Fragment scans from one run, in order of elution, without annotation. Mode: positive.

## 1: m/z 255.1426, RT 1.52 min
STRONG (15-100%): 234.9534; 252.9657
WEAK (0-15%): 84.0500; 84.0849; 84.9640; 107.0525; 110.0771; 120.0841; 146.0607; 175.1243; 195.1157; 197.1322; 198.9355; 211.1128; 213.9261; 216.9451; 235.9550; 236.9529

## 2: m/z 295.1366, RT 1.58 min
STRONG (15-100%): 120.0852; 152.0618; 223.0137
WEAK (0-15%): 84.0875; 86.1013; 107.0528; 121.0882; 130.0902; 148.0645; 162.0575; 166.0791; 204.0005; 205.0018; 206.1214; 222.0103; 228.0307; 240.0221; 241.0247

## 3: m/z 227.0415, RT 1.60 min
STRONG (15-100%): 70.0720; 128.0541; 146.0643; 183.0490; 192.0533; 220.0324
WEAK (0-15%): 84.0868; 117.0634; 118.0673; 120.0866; 129.0559; 145.0567; 147.0693; 172.0439; 174.9866; 184.0092; 184.9739; 202.0201

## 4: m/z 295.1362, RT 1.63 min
STRONG (15-100%): 103.0589; 120.0851; 222.0108; 223.0130
WEAK (0-15%): 84.0867; 121.0887; 129.1068; 146.0636; 148.0638; 152.0611; 162.0558; 204.0021; 205.0019; 206.1218; 226.0003; 240.0251; 241.0275

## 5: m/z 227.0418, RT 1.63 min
STRONG (15-100%): 128.0538; 146.0639; 147.0685; 174.9893; 192.0534; 220.0315
WEAK (0-15%): 70.0717; 84.0877; 117.0623; 118.0697; 120.0859; 145.0572; 156.9785; 172.0436; 183.0500; 184.0107; 184.9731; 202.0218

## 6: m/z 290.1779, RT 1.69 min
STRONG (15-100%): 86.1027; 204.0004; 222.0105; 240.0219
WEAK (0-15%): 84.0872; 110.0741; 129.1082; 130.0707; 130.0909; 132.0872; 143.1228; 146.0623; 147.0479; 159.0955; 173.1331; 185.9913; 187.1466; 223.0160

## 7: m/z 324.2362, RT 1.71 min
STRONG (15-100%): 137.0634; 236.1321; 307.2031
WEAK (0-15%): 84.0856; 86.1044; 100.0812; 120.0868; 130.0914; 132.0887; 136.0796; 146.0652; 153.0650; 175.1228; 179.0750; 279.1729; 285.9896; 305.1691; 324.2315

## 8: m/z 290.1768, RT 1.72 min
STRONG (15-100%): 84.0861; 86.1024; 143.1226; 159.0956; 204.0003; 222.0116; 240.0216
WEAK (0-15%): 111.0509; 113.0762; 130.0695; 132.0862; 147.1182; 170.0663; 185.9879; 187.1478; 205.0061; 223.0150; 260.0481

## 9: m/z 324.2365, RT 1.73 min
STRONG (15-100%): 137.0642; 236.1310
WEAK (0-15%): 72.0874; 84.0509; 86.1015; 100.0814; 110.0723; 129.1074; 130.0666; 138.0696; 146.0661; 175.1227; 176.1114; 178.0883; 179.0736; 237.1318; 280.2065; 307.2066

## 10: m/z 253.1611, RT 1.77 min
STRONG (15-100%): 120.0839; 137.0500; 198.9364; 216.9445; 234.9552
WEAK (0-15%): 107.0547; 110.0771; 175.1287; 195.1177; 235.9506

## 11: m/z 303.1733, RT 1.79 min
STRONG (15-100%): 108.0723; 185.0858; 186.0932; 221.0608; 223.0589; 263.9084
WEAK (0-15%): 84.0865; 86.1014; 107.0649; 110.0272; 129.1066; 164.0292; 170.0738; 187.0958; 204.0368; 219.0437; 245.8994; 276.0805

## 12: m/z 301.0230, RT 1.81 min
STRONG (15-100%): 185.0880; 186.0937; 221.0615; 223.0579
WEAK (0-15%): 84.0865; 107.0637; 108.0722; 130.0925; 132.1041; 146.0172; 169.0666; 174.0126; 187.0974; 204.0365; 218.0738; 219.0456; 220.0583; 276.0791

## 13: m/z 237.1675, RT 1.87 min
STRONG (15-100%): 107.0542; 120.0869; 220.1366; 234.9559
WEAK (0-15%): 84.0853; 108.0584; 121.0677; 132.0469; 136.0820; 137.0627; 149.0644; 169.9379; 174.9898; 176.1395; 198.9361; 203.9385; 216.9436

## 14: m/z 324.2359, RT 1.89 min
STRONG (15-100%): 137.0634; 236.1316; 237.1342
WEAK (0-15%): 72.0873; 110.0754; 179.0724; 307.2059

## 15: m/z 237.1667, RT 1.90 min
STRONG (15-100%): 107.0538; 220.1355; 234.9564
WEAK (0-15%): 72.0875; 103.0605; 108.0562; 120.0861; 169.9384; 186.9374; 201.9283; 216.9412

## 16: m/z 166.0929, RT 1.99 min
STRONG (15-100%): 84.9654; 102.9749; 120.0845
WEAK (0-15%): 93.0771; 103.0588; 105.0506; 124.9780; 133.9833; 142.9887

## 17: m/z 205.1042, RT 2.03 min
STRONG (15-100%): 115.0583; 118.0699; 130.0696; 132.0851; 142.0692; 143.0774; 144.0845; 146.0644; 159.0963; 188.0752
WEAK (0-15%): 91.0605; 117.0648; 144.0493; 147.0690; 162.0605; 170.0643; 174.9884; 184.9738

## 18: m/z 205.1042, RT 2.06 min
STRONG (15-100%): 115.0588; 118.0698; 130.0694; 132.0853; 142.0695; 143.0768; 144.0849; 146.0645; 159.0964; 170.0648; 188.0748
WEAK (0-15%): 91.0598; 117.0634; 119.0731; 147.0676; 155.0642; 160.0809

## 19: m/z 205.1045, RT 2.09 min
STRONG (15-100%): 115.0591; 118.0698; 130.0696; 132.0855; 142.0696; 143.0773; 144.0847; 146.0645; 159.0961; 170.0641
WEAK (0-15%): 91.0595; 117.0633; 119.0730; 147.0673; 155.0648; 188.0748

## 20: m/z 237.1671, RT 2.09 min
STRONG (15-100%): 107.0538; 220.1382; 234.9559
WEAK (0-15%): 72.0871; 108.0583; 121.0688; 149.0644; 237.1635

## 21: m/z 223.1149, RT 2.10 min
STRONG (15-100%): 120.0852
WEAK (0-15%): 103.0590; 121.0898; 137.0650; 166.0907; 170.9673; 174.9927; 179.0035

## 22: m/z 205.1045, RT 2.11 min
STRONG (15-100%): 115.0590; 118.0698; 130.0694; 132.0854; 142.0693; 143.0772; 144.0848; 146.0644; 159.0960; 170.0638
WEAK (0-15%): 91.0594; 117.0635; 119.0732; 147.0679; 155.0648; 188.0745

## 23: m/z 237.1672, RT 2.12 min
STRONG (15-100%): 107.0540; 220.1364; 234.9542
WEAK (0-15%): 72.0871; 108.0587; 120.0850; 121.0688; 149.0631

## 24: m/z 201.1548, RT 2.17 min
STRONG (15-100%): 86.1020; 115.0586; 118.0699; 130.0686; 132.0852; 142.0691; 143.0766; 144.0851; 146.0660; 158.9730; 170.0652; 174.9885; 176.9838; 194.9958
WEAK (0-15%): 70.0710; 140.9631; 159.0953; 167.0552

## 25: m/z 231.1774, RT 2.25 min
STRONG (15-100%): 72.0881; 86.1025
WEAK (0-15%): 69.0764; 70.0715; 84.0884; 87.1059; 117.0630; 132.0862; 134.9463; 170.0644; 174.9898; 194.9518

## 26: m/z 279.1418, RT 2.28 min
STRONG (15-100%): 116.0756; 136.0797
WEAK (0-15%): 70.0729; 91.0587; 100.0807; 110.0757; 118.0922; 119.0534; 120.0849; 123.0844; 129.1102; 137.0806; 146.0649; 149.0284; 201.9250; 235.9566; 236.9558

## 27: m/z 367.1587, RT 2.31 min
STRONG (15-100%): 130.0692; 132.0855; 144.0848; 146.0646; 156.0856; 188.0747; 229.1013
WEAK (0-15%): 118.0693; 147.0678; 183.0959; 184.0797; 189.0796; 203.1251; 218.0685; 258.1161; 276.1288; 303.1383; 332.1134

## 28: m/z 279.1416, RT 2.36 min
STRONG (15-100%): 91.0598; 116.0757; 136.0799
WEAK (0-15%): 70.0710; 100.0815; 119.0537; 120.0858; 123.0835; 137.0834

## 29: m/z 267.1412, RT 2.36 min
STRONG (15-100%): 120.0858; 166.0915; 211.0320
WEAK (0-15%): 74.0663; 84.0507; 84.0868; 103.0589; 110.0758; 121.0886; 132.0841; 143.0766; 146.0654; 151.0666; 158.0975; 160.0630; 175.0099; 188.0583; 193.0219

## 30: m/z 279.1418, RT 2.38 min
STRONG (15-100%): 91.0597; 116.0756; 119.0536; 136.0804
WEAK (0-15%): 70.0716; 100.0797; 123.0846; 137.0824

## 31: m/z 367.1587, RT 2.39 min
STRONG (15-100%): 130.0699; 132.0848; 144.0843; 146.0650; 156.0855; 168.0839; 188.0743; 218.0705; 229.1016; 332.1147
WEAK (0-15%): 118.0699; 170.0633; 172.0646; 184.0808; 189.0777; 202.0888; 203.1204; 276.1258

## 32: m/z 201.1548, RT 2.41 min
STRONG (15-100%): 70.0720; 86.1017; 115.0585; 116.0742; 117.0630; 118.0698; 130.0701; 130.0999; 132.0859; 142.0689; 143.0774; 144.0861; 146.0645; 158.0958; 159.0961; 174.9900; 175.1235; 176.9839

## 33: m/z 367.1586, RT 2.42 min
STRONG (15-100%): 130.0698; 144.0857; 146.0647; 156.0855; 188.0746; 229.1006; 332.1159
WEAK (0-15%): 118.0691; 132.0853; 168.0855; 170.0639; 172.0639; 183.0951; 189.0782; 202.0876; 218.0714; 258.1167; 303.1334

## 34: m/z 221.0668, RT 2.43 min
STRONG (15-100%): 107.0658; 108.0735; 110.0754; 185.0864; 186.0947
WEAK (0-15%): 72.0873; 81.0651; 103.0610; 120.0854; 130.0704; 146.0663; 149.1125; 151.0120; 169.0232; 169.0679; 170.0688; 187.0977; 205.1381

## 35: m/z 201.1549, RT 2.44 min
STRONG (15-100%): 70.0720; 86.1018; 116.0754; 118.0695; 130.1019; 132.0850; 143.0776; 144.0848; 146.0644; 158.0969; 175.1227; 176.9840
WEAK (0-15%): 115.0605; 130.0696; 142.0691; 156.1180; 159.0974; 194.9936

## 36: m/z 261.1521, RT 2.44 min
STRONG (15-100%): 84.0498; 86.1018; 130.0542; 132.1083; 198.1155; 231.0210
WEAK (0-15%): 84.0856; 85.0517; 110.0774; 120.0833; 129.1077; 130.0916; 146.0660; 170.1223; 173.1138; 199.1006; 234.9579; 244.1206

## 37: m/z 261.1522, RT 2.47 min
STRONG (15-100%): 84.0501; 86.1019; 130.0552; 132.1065; 198.1163
WEAK (0-15%): 84.0863; 102.0603; 118.0688; 120.0852; 129.1079; 130.0917; 146.0629; 170.1217; 173.1131; 213.0101; 231.0213; 234.9528; 244.1222

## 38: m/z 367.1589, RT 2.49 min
STRONG (15-100%): 130.0697; 132.0847; 144.0845; 146.0644; 156.0850; 188.0748; 218.0692; 229.1011; 332.1139
WEAK (0-15%): 118.0695; 168.0850; 170.0643; 172.0643; 183.0952; 189.0772; 258.1130; 276.1251; 303.1387

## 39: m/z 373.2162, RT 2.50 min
STRONG (15-100%): 70.0715; 215.1431
WEAK (0-15%): 84.0504; 86.1022; 102.0605; 131.0857; 132.1048; 133.0642; 147.1176; 157.0650; 157.1005; 167.0861; 169.1373; 181.0646; 197.1304; 209.0590; 216.1033; 216.1471

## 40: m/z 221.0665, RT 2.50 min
STRONG (15-100%): 107.0647; 108.0728; 185.0857; 186.0932
WEAK (0-15%): 110.0770; 159.0832; 170.0755; 187.0977

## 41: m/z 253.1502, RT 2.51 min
STRONG (15-100%): 70.0697; 84.0870; 86.1029; 103.0580; 110.0758; 120.0854; 121.0884; 130.0909; 136.0801; 148.1165; 158.1013; 175.1249; 234.9537; 251.1764
WEAK (0-15%): 134.1000; 146.0998; 147.1181; 244.1686

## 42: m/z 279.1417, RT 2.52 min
STRONG (15-100%): 91.0594; 116.0753; 119.0538; 136.0803
WEAK (0-15%): 70.0716; 120.0857; 137.0832

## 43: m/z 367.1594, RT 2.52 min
STRONG (15-100%): 130.0698; 132.0849; 144.0848; 146.0644; 156.0852; 168.0846; 172.0636; 188.0742; 218.0686; 229.0999; 332.1147
WEAK (0-15%): 110.0759; 118.0702; 170.0643; 183.0952; 189.0784; 258.1164; 276.1257

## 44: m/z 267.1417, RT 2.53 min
STRONG (15-100%): 120.0854; 166.0907
WEAK (0-15%): 74.0659; 91.0603; 103.0598; 110.0762; 121.0887; 136.0791; 146.0623

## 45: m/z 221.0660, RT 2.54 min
STRONG (15-100%): 107.0655; 108.0726; 185.0865; 186.0939; 221.0624
WEAK (0-15%): 84.0866; 110.0772; 120.0844; 187.0949

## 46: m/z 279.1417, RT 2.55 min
STRONG (15-100%): 91.0594; 116.0751; 119.0537; 136.0802
WEAK (0-15%): 70.0712; 137.0827

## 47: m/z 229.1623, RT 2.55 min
STRONG (15-100%): 70.0710; 86.1023; 110.0764; 116.0759; 175.1242
WEAK (0-15%): 69.0746; 72.0871; 84.0859; 129.1073; 130.0697; 136.0826; 147.1181; 156.0804; 157.0840; 158.0923; 159.0927; 172.1056; 185.1106

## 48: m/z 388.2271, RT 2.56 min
STRONG (15-100%): 84.0500; 86.1024; 101.0751; 128.0864; 129.0710; 132.1068; 146.0965; 195.0806; 197.1316; 211.1232; 212.1080; 215.1420; 239.1165; 240.1020; 242.1536; 243.1369; 355.1892; 370.2122

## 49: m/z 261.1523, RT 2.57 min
STRONG (15-100%): 84.0501; 86.1020; 130.0546; 132.1064; 198.1164
WEAK (0-15%): 84.0863; 102.0600; 110.0765; 120.0854; 130.0897; 136.0812; 142.0543; 143.1211; 152.1120; 169.0894; 170.1225; 189.1269; 244.1221

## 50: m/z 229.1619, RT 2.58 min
STRONG (15-100%): 70.0717; 86.1018; 116.0753
WEAK (0-15%): 69.0762; 84.0861; 110.0761; 158.0899; 175.1216

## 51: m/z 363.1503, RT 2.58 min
STRONG (15-100%): 260.1064; 278.1169; 304.0959
WEAK (0-15%): 86.0396; 86.1028; 110.0763; 113.0760; 150.0590; 156.0820; 188.0753; 205.1019; 232.1121; 261.1091; 305.0989

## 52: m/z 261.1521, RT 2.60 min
STRONG (15-100%): 84.0500; 86.1017; 130.0546; 132.1064; 142.0537; 198.1165
WEAK (0-15%): 84.0867; 102.0607; 110.0758; 114.0594; 120.0842; 132.0875; 136.0795; 143.1216; 152.1106; 169.0895; 170.0632; 244.1207

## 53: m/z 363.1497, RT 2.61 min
STRONG (15-100%): 260.1059; 278.1168; 304.0954
WEAK (0-15%): 84.0860; 86.0406; 86.1015; 110.0763; 113.0742; 120.0866; 130.0934; 140.0750; 144.0842; 150.0621; 156.0809; 167.1106; 232.1120; 305.0999; 318.1465

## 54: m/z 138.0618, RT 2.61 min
STRONG (15-100%): 78.0394; 79.0469; 96.0497; 138.0594
WEAK (0-15%): 80.0520; 108.0496; 110.0638; 111.0344; 124.0448; 136.0450

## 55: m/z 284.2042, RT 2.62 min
STRONG (15-100%): 70.0718; 84.0863; 110.0765; 129.1063; 136.0671; 137.0643; 147.0947; 148.1038; 177.1423; 189.1426; 195.1159; 203.1586; 218.1611; 230.1685; 231.1533; 248.1747; 249.1632; 267.1737

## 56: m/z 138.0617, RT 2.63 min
STRONG (15-100%): 78.0395; 79.0469; 96.0495; 138.0595
WEAK (0-15%): 80.0548; 93.0626; 97.0534; 106.0339; 108.0497; 109.0555; 111.0351; 124.0433; 136.0429

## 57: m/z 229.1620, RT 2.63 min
STRONG (15-100%): 70.0716; 86.1020; 116.0753
WEAK (0-15%): 69.0757; 84.0864; 117.0773

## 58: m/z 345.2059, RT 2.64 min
STRONG (15-100%): 84.0863; 86.1011; 116.0756; 126.0592; 129.1052; 130.0901; 132.0484; 136.0806; 147.1178; 171.0806; 183.1175; 189.0916; 201.1269; 259.1218; 284.1202; 285.1017; 302.1273; 327.1216

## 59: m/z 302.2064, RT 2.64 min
STRONG (15-100%): 84.0860; 86.1023; 100.0799; 102.0962; 110.0766; 123.1216; 132.1066; 145.1015
WEAK (0-15%): 70.0724; 72.0867; 128.1127; 129.1067; 130.0905; 173.0957; 185.1665; 187.1471; 203.1432; 233.1534

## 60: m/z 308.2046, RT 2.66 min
STRONG (15-100%): 137.1118; 221.1688; 262.1936; 264.2104; 266.1902
WEAK (0-15%): 84.0862; 86.1015; 110.0753; 138.1150; 220.1846; 221.0166; 222.1714; 222.1986; 239.0267; 257.0383; 265.2130; 267.1917; 290.1895

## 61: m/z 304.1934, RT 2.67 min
STRONG (15-100%): 72.0874; 74.0660; 84.0860; 85.0337; 86.1022; 97.0695; 100.0800; 102.0963; 110.0734; 115.0812; 125.0643; 132.1059; 136.0807; 137.1120; 143.0747; 145.1019; 146.0854; 233.1528

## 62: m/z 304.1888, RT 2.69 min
STRONG (15-100%): 74.0661; 84.0862; 85.0341; 86.1027; 97.0707; 100.0807; 110.0749; 115.0801; 125.0645; 132.1071; 137.1118; 143.0751; 144.1070; 145.1009; 227.0956; 233.1543; 245.1043; 264.2099

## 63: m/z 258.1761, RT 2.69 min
STRONG (15-100%): 70.0714; 72.0867; 84.0498; 86.1018; 112.0911; 116.0752; 130.1024; 138.0952; 155.1222; 158.0969; 175.1229; 182.1331; 183.1171; 200.1442
WEAK (0-15%): 84.0859; 110.0746; 142.1015; 184.1192

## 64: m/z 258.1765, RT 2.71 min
STRONG (15-100%): 70.0713; 72.0865; 84.0504; 86.1020; 116.0759; 138.0959; 155.1219; 158.0968; 175.1229; 182.1328; 183.1173; 200.1435
WEAK (0-15%): 83.0660; 101.0763; 112.0915; 129.0716; 130.1018; 142.1018

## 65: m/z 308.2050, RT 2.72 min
STRONG (15-100%): 137.1119; 221.1685; 264.2106; 266.1898
WEAK (0-15%): 84.0865; 86.1025; 110.0762; 130.0914; 138.1155; 150.1194; 205.1733; 220.1848; 222.1721; 222.2008; 262.1939; 265.2137; 267.1932; 290.1906

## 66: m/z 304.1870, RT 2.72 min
STRONG (15-100%): 85.0338; 86.1017; 97.0696; 100.0811; 115.0804; 125.0641; 137.1126; 143.0747; 144.1067; 145.1017; 227.0953
WEAK (0-15%): 84.0866; 110.0764; 132.1067; 221.1684; 245.1054; 264.2103; 266.1905

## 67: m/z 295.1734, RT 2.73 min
STRONG (15-100%): 84.0870; 86.1020; 130.0905; 136.0799; 165.0584
WEAK (0-15%): 69.0769; 87.1057; 107.0549; 110.0764; 119.0531; 120.0857; 123.0485; 129.1080; 137.0643; 147.1179; 166.0937; 182.0837; 206.1206

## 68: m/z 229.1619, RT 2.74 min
STRONG (15-100%): 70.0716; 72.0869; 86.1021; 116.0756

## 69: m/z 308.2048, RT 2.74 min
STRONG (15-100%): 137.1119; 221.1687; 264.2108; 266.1900; 308.2004
WEAK (0-15%): 84.0866; 86.1024; 138.1150; 205.1740; 220.1846; 222.1722; 222.1997; 262.1953; 265.2135; 267.1917; 290.1890

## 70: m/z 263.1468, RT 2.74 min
STRONG (15-100%): 70.0716; 84.0864; 120.0855; 137.0642; 170.0646
WEAK (0-15%): 84.0496; 86.1021; 103.0595; 110.0768; 130.0905; 136.0806; 145.0330; 147.1181; 159.0971; 177.0583; 179.0741; 188.0749; 197.0425

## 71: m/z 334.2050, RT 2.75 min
STRONG (15-100%): 86.1019; 102.0595; 110.0761; 120.0849; 130.0908; 132.1070; 136.0798; 157.1020; 173.0963; 175.1141
WEAK (0-15%): 74.0668; 84.0491; 84.0867; 112.0809; 116.0760; 155.0858; 197.1328; 233.1543

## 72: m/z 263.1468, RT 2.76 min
STRONG (15-100%): 70.0711; 84.0866; 110.0761; 120.0858; 137.0647; 170.0641
WEAK (0-15%): 84.0499; 86.1017; 107.0557; 136.0795; 142.0697; 145.0336; 167.0960; 188.0757; 195.0914; 239.1168; 261.1336; 263.1435

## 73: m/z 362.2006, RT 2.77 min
STRONG (15-100%): 84.0500; 86.1025; 102.0597; 132.1070; 140.0756; 168.0700; 185.0954; 197.1328; 203.1064; 243.1383
WEAK (0-15%): 84.0848; 110.0752; 129.1057; 141.0731; 158.0848; 159.0822; 231.1011; 360.1690

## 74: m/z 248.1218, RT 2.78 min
STRONG (15-100%): 84.0867; 107.0552; 110.0762; 120.0866; 129.0760; 130.0707; 137.0660; 144.0854; 146.0645; 156.0848; 157.0896; 170.0629; 202.0763; 215.0853; 217.0994; 230.1082; 248.1189
WEAK (0-15%): 174.0949

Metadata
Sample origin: Mus musculus
Acquired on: impact
Sample: health: healthy; time: day 17 post-infection; treatment: uninfected control; extract: 50% methanol; method: LC-MS C18 positive ESI, maXis Impact; material: feces; infection phase: post; latitude and longitude as deposited: 32.84 N, 117.26 W
